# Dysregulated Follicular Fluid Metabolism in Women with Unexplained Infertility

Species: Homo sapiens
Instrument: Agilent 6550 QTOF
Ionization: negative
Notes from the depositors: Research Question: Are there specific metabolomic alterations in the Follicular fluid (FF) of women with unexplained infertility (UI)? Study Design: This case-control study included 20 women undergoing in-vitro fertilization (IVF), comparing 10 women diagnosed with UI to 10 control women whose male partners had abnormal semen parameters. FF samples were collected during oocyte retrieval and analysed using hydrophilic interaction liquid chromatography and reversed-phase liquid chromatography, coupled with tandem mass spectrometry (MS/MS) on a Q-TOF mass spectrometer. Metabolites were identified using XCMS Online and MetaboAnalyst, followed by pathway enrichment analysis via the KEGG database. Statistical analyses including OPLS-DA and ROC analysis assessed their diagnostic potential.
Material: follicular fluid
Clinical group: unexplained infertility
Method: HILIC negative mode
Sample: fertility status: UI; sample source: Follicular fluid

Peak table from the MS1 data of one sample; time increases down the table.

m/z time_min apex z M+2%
190.0112 22.70 7.1e2 - -
454.9964 22.70 6.9e2 - -
129.0104 22.70 6.6e2 - -
470.9889 22.70 6.4e2 - -
919.0163 22.76 8.4e2 - -
480.9962 22.76 8.2e2 - -
125.8968 22.76 7.1e2 - -
851.0201 22.81 8.4e2 - -
571.0023 22.81 7.0e2 - -
920.0337 22.81 6.8e2 - -
510.9998 22.83 8.5e2 - -
587.0104 22.83 8.4e2 - -
952.0331 22.83 6.0e2 - -
827.0294 22.85 8.8e2 - -
338.9863 22.85 8.1e2 - -
978.0327 22.85 7.0e2 - -
